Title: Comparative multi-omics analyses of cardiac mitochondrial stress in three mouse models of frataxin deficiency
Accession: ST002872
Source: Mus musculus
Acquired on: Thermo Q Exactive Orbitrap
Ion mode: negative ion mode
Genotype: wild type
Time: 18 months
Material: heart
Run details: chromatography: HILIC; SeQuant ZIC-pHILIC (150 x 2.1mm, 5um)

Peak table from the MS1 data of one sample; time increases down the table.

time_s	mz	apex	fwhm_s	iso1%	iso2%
13	116.934	8.1e4	13	-	-
15	114.936	1.6e5	110	-	-
15	147.947	3.3e4	27	-	-
19	116.934	7.1e4	5	-	-
21	156.921	6.4e4	50	-	-
23	149.989	7.5e4	21	-	-
23	220.914	4.7e4	58	-	-
32	149.988	7.9e4	38	-	-
37	122.025	1.7e5	34	-	-
52	109.001	5.8e4	46	-	-
58	149.989	7.8e4	31	-	-
70	151.009	2.6e4	38	-	-
71	150.042	3.7e4	20	-	-
74	122.025	1.4e5	16	-	-
76	109.001	5.9e4	23	-	-
85	149.989	9.0e4	39	-	-
85	109.000	6.6e4	16	-	-
85	151.008	2.9e4	19	-	-
85	108.974	2.6e4	63	-	-
91	110.001	4.3e4	283	-	-
91	138.031	3.0e4	233	-	-
91	162.960	2.7e4	171	-	-
99	180.926	4.8e4	103	-	-
102	188.939	3.9e4	151	-	-
109	165.041	1.5e5	16	-	-
112	149.988	8.0e4	40	-	-
112	412.967	6.3e4	11	-	-
112	109.000	5.4e4	53	-	-
113	437.240	4.8e4	11	-	-
113	410.222	3.7e4	9	-	-
114	313.079	8.6e4	24	-	-
114	329.047	4.2e4	9	-	-
114	362.970	3.8e4	9	-	-
114	368.977	2.9e4	14	-	-
114	205.160	2.7e4	18	-	-
116	270.942	3.6e4	92	-	-
116	265.148	3.2e4	9	-	-
116	445.200	2.6e4	11	-	-
117	239.060	1.8e5	27	-	-
117	312.973	4.9e4	7	-	-
117	149.945	4.0e4	37	-	-
117	268.983	3.4e4	7	-	-
117	169.834	2.9e4	20	-	-
117	240.059	2.8e4	23	-	-
117	473.219	2.8e4	14	-	-
117	299.081	2.6e4	5	-	-
117	167.837	2.5e4	19	-	-
121	211.134	1.7e5	10	11	-
121	122.025	1.3e5	8	-	-
121	287.078	4.3e4	9	-	-
122	369.051	5.4e4	10	-	-
122	472.219	5.3e4	10	-	-
122	369.166	2.5e4	11	-	-
123	447.134	6.2e4	11	-	-
123	197.118	4.1e4	10	-	-
123	346.260	3.4e4	10	-	-
123	429.188	2.6e4	9	-	-
124	223.028	5.0e4	27	-	-
124	367.234	3.2e4	10	-	-
126	184.984	2.1e5	7	-	-
126	101.002	5.5e4	7	-	-
126	365.001	5.0e4	7	-	-
126	228.205	2.7e4	24	-	-
127	294.982	1.4e5	7	-	-
127	297.957	1.2e5	5	-	-
127	448.948	9.9e4	5	-	-
128	252.080	2.4e5	10	17	31
128	277.181	6.7e4	10	-	-
128	225.062	5.9e4	10	-	-
128	222.937	5.4e4	88	-	-
128	312.101	3.7e4	9	-	-
128	277.145	3.4e4	9	-	-
129	233.046	2.1e5	7	-	-
129	414.213	1.2e5	12	22	-
129	236.096	6.7e4	7	-	-
129	344.135	5.8e4	9	-	-
129	223.134	4.0e4	9	-	-
129	269.212	3.7e4	16	-	-
129	295.155	3.2e4	25	-	-
129	198.892	2.6e4	105	-	-
130	165.056	1.3e5	9	-	-
130	223.170	8.1e4	9	-	-
130	99.045	6.9e4	16	-	-
130	224.093	2.6e4	11	-	-
132	185.082	6.2e4	15	-	-
133	241.181	9.6e4	10	21	-
133	309.171	3.4e4	25	-	-
133	595.251	2.8e4	12	-	-
133	221.155	2.8e4	11	-	-
134	239.165	3.9e5	10	17	-
134	199.170	3.0e5	12	14	-
134	122.025	1.5e5	13	-	-
134	241.108	3.7e4	10	-	-
134	229.036	3.3e4	7	-	-
134	517.286	2.8e4	11	-	-
135	286.130	6.0e4	9	-	-
135	149.061	5.2e4	10	-	-
135	274.112	3.0e4	6	-	-
137	197.155	9.7e4	9	-	-
137	271.082	9.4e4	9	-	-
137	261.007	8.1e4	9	-	-
137	201.150	6.2e4	10	-	-
137	249.149	5.5e4	10	-	-
137	473.261	4.4e4	10	-	-
138	217.976	1.3e5	7	-	-
138	237.150	6.6e4	10	-	-
138	195.139	6.6e4	10	-	-
139	484.983	1.9e5	5	15	-
139	255.010	1.8e5	7	-	-
139	315.974	1.6e5	9	-	-
139	288.956	1.3e5	9	-	-
139	185.155	1.2e5	12	-	-
139	149.988	8.0e4	29	-	-
139	270.989	7.0e4	7	-	-
139	109.000	5.9e4	24	-	-
139	314.979	5.5e4	7	-	-
139	313.000	5.5e4	9	-	-
139	429.234	4.6e4	9	-	-
139	290.952	4.5e4	9	-	-
139	469.183	4.5e4	11	-	-
139	457.183	4.0e4	10	-	-
139	209.118	3.6e4	18	-	-
139	320.966	3.4e4	6	-	-
139	296.921	2.6e4	7	-	-
140	122.025	1.5e5	11	-	-
140	215.165	1.3e5	10	14	-
140	92.026	3.3e4	6	-	-
140	239.092	2.6e4	12	-	-
142	169.834	4.1e4	15	-	-
142	167.837	3.9e4	28	-	-
142	150.043	3.8e4	53	-	-
143	118.993	2.1e5	8	-	-
143	183.139	5.5e4	14	-	-
143	138.003	3.8e4	231	-	-
143	385.208	2.9e4	5	-	-
143	223.038	2.8e4	6	-	-
144	179.065	5.0e4	10	-	-
147	227.041	1.2e5	8	-	-
148	169.123	1.4e5	11	12	-
148	211.134	6.8e4	11	-	-
148	253.145	6.5e4	14	-	-
148	215.129	2.9e4	11	-	-
148	109.009	2.6e4	245	-	-
149	144.045	3.6e5	8	-	-
149	316.086	5.1e4	9	-	-
149	229.144	2.9e4	24	-	-
149	151.008	2.6e4	29	-	-
151	321.044	1.1e5	11	15	-
151	249.032	6.1e4	8	-	-
151	167.108	3.8e4	11	-	-
152	217.144	3.4e4	13	-	-
153	245.049	2.8e5	8	10	5
153	122.025	1.4e5	13	-	-
154	173.118	1.3e5	9	-	-
154	109.000	5.8e4	49	-	-
154	231.135	5.3e4	8	-	-
154	171.114	3.4e4	5	-	-
156	385.162	2.5e5	10	18	-
156	183.103	3.7e4	11	-	-
157	122.033	3.9e4	17	-	-
157	151.008	2.7e4	54	-	-
158	155.002	3.7e5	42	-	-
158	155.108	5.9e4	14	-	-
158	191.108	2.6e4	53	-	-
161	246.992	2.2e5	9	9	-
161	122.061	2.9e4	10	-	-
162	201.113	1.5e5	9	14	-
162	183.005	5.2e4	9	-	-
162	177.092	3.7e4	13	-	-
162	150.043	3.6e4	49	-	-
163	187.007	5.1e4	6	-	-
166	213.026	4.9e4	8	-	-
166	277.123	3.0e4	10	-	-
167	153.019	3.8e5	9	7	-
167	225.017	3.7e5	8	6	-
167	202.054	2.6e5	8	11	-
167	242.007	2.2e5	8	-	-
167	179.011	1.0e5	6	-	-
167	395.007	2.5e4	6	-	-
170	138.020	3.2e5	12	7	-
170	141.092	6.9e4	18	-	-
170	419.051	2.6e4	6	-	-
171	355.089	1.5e5	14	17	33
171	114.936	1.0e5	13	-	-
171	136.892	5.7e4	48	-	-
171	119.037	4.4e4	5	-	-
172	183.033	6.2e4	8	-	-
172	247.093	2.6e4	6	-	-
173	144.992	2.2e5	6	-	-
173	236.096	4.7e4	6	-	-
173	118.041	2.6e4	8	-	-
175	239.048	8.5e4	8	-	-
175	253.145	4.1e4	8	-	-
175	277.156	3.3e4	9	-	-
175	256.101	3.2e4	9	-	-
175	241.045	2.7e4	5	-	-
176	358.187	1.5e5	8	21	-
176	187.097	9.4e4	10	-	-
176	329.233	7.5e4	8	-	-
176	167.108	4.1e4	10	-	-
